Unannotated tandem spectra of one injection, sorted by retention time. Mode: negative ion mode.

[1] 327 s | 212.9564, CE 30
• (59.015;999)

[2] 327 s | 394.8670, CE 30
• (59.013;999)
• (100.974;54)
• (114.976;45)
• (156.989;257)
• (198.895;117)
• (252.833;222)
• (252.887;43)
• (270.845;196)

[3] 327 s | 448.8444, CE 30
• (59.015;648)
• (156.990;999)
• (252.900;108)
• (252.964;108)

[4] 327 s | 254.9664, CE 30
• (59.015;999)

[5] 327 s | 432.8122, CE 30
• (236.859;999)
• (238.861;152)
• (252.845;84)
• (308.803;60)
• (376.758;44)

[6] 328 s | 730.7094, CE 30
• (338.955;117)
• (436.828;66)
• (472.747;999)
• (544.682;222)
• (570.722;871)

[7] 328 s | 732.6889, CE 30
• (430.738;676)
• (472.750;67)
• (474.724;203)
• (474.742;203)
• (510.707;210)
• (528.703;285)
• (528.723;999)
• (528.745;71)
• (546.666;363)
• (546.697;290)
• (570.736;74)
• (572.742;371)
• (626.675;233)
• (626.708;311)

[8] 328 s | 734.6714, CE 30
• (60.993;50)
• (474.749;235)
• (512.664;268)
• (512.692;999)
• (514.835;146)
• (528.729;198)
• (530.694;347)
• (530.718;99)
• (530.740;50)
• (548.663;50)
• (572.718;77)
• (596.669;105)
• (610.650;266)
• (628.641;54)
• (628.676;162)

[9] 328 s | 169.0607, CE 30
• (97.027;999)

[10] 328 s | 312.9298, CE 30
• (59.015;999)
• (116.953;579)
• (117.000;165)

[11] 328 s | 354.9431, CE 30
• (59.014;999)
• (114.981;83)
• (156.989;182)
• (158.961;68)
• (159.015;77)

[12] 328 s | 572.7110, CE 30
• (141.018;196)
• (236.862;540)
• (238.859;64)
• (374.757;80)
• (374.778;999)
• (376.764;240)
• (376.785;561)
• (376.805;240)
• (376.907;160)
• (430.740;428)
• (472.761;359)
• (474.715;270)

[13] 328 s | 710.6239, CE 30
• (512.695;999)
• (512.713;130)
• (514.692;261)
• (514.827;218)
• (568.651;274)
• (586.623;93)

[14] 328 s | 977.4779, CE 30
• (977.479;999)
• (977.505;630)

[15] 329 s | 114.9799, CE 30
• (59.015;999)

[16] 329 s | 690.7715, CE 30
• (156.989;197)
• (334.841;686)
• (352.878;56)
• (432.814;999)
• (448.836;127)
• (450.822;255)
• (492.845;133)
• (530.787;104)

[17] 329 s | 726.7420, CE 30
• (59.015;52)
• (156.990;85)
• (530.802;547)
• (602.728;999)

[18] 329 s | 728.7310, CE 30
• (116.957;208)
• (432.794;999)
• (432.827;300)
• (488.775;212)
• (506.739;540)
• (530.800;332)

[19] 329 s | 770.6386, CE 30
• (474.729;378)
• (476.867;631)
• (512.684;915)
• (530.682;532)
• (530.710;133)
• (584.638;140)
• (584.665;419)
• (610.675;999)
• (628.668;434)
• (646.630;147)
• (646.653;294)

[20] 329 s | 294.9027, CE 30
• (59.015;999)
• (94.982;98)
• (132.941;265)
• (188.905;109)
• (238.865;111)

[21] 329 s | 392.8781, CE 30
• (59.013;999)
• (156.989;190)
• (188.896;52)
• (236.856;78)
• (238.853;400)

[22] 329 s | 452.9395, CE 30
• (59.014;132)
• (156.989;999)
• (159.015;151)
• (256.947;42)

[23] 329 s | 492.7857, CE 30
• (59.015;475)
• (156.990;999)
• (158.989;57)
• (198.951;127)
• (252.891;699)
• (270.846;222)
• (294.899;116)
• (294.913;193)
• (296.874;446)
• (296.917;116)
• (336.802;41)
• (368.818;87)

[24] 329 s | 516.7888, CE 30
• (116.962;88)
• (220.881;162)
• (238.862;84)
• (276.852;45)
• (318.855;146)
• (320.829;999)
• (378.773;53)
• (434.252;227)

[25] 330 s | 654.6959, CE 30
• (60.994;68)
• (236.863;151)
• (334.836;439)
• (352.856;246)
• (352.875;82)
• (392.869;43)
• (394.873;87)
• (432.813;999)
• (448.833;92)
• (450.797;93)
• (450.830;232)
• (458.739;187)
• (530.716;50)
• (530.799;251)

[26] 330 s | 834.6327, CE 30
• (156.985;452)
• (612.671;383)
• (666.623;999)
• (736.583;560)

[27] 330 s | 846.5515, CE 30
• (846.428;999)

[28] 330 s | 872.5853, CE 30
• (59.017;86)
• (570.802;134)
• (650.589;999)
• (650.625;428)
• (772.505;155)
• (810.605;478)

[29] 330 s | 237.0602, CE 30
• (59.987;293)
• (71.014;60)
• (72.970;41)
• (98.948;999)
• (158.952;45)

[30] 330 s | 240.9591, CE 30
• (59.014;999)
• (98.993;855)
• (99.007;171)
• (142.984;411)

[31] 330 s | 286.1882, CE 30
• (131.080;999)

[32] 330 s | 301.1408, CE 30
• (59.014;669)
• (60.992;261)
• (98.947;999)
• (100.944;67)
• (159.011;253)
• (159.036;253)
• (238.867;879)

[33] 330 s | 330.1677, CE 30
• (141.107;103)
• (183.123;999)

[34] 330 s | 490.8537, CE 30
• (59.014;663)
• (60.992;260)
• (156.992;999)
• (236.866;307)
• (238.854;719)
• (336.829;244)

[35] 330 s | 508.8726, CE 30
• (116.958;999)

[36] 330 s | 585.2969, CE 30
• (585.278;999)

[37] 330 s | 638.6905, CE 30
• (236.857;107)
• (376.776;90)
• (512.696;210)
• (514.682;999)
• (514.703;473)
• (532.686;481)

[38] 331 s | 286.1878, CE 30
• (131.083;549)
• (200.171;679)
• (244.170;999)

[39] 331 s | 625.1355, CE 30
• (193.072;999)

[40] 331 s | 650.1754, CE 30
• (61.989;999)
• (160.952;453)
• (587.162;192)
• (587.183;865)
• (590.165;578)

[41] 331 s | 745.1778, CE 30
• (587.184;999)
• (625.137;58)
• (685.176;102)

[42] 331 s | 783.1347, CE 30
• (587.156;565)
• (587.190;999)
• (685.163;469)

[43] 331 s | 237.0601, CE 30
• (59.016;220)
• (59.987;667)
• (98.949;999)

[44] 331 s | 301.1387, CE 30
• (59.017;464)
• (98.947;100)
• (100.957;67)
• (145.065;242)
• (159.023;127)
• (159.037;85)
• (163.090;171)
• (201.025;999)
• (238.869;934)

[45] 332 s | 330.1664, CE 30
• (141.100;94)
• (183.122;999)

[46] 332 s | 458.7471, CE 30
• (59.014;45)
• (236.862;999)
• (320.836;84)
• (334.837;235)

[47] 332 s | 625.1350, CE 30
• (113.025;101)
• (475.081;166)
• (587.183;246)
• (625.131;999)

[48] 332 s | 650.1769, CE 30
• (61.988;999)
• (512.678;274)
• (590.197;685)

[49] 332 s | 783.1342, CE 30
• (587.188;999)
• (685.169;71)

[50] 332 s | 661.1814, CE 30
• (72.992;740)
• (587.188;999)

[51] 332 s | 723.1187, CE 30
• (135.030;551)
• (475.102;82)
• (625.134;999)

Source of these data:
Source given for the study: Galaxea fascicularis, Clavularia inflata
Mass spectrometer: ABI Sciex 6600 TripleTOF
Sample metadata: treatment: control (27 °C); material: whole coral holobiont; time: 72 h; method: HILIC, negative mode; chromatography: HILIC; ACQUITY UPLC BEH Amide (100 x 2.1mm,1.7um)
Dataset: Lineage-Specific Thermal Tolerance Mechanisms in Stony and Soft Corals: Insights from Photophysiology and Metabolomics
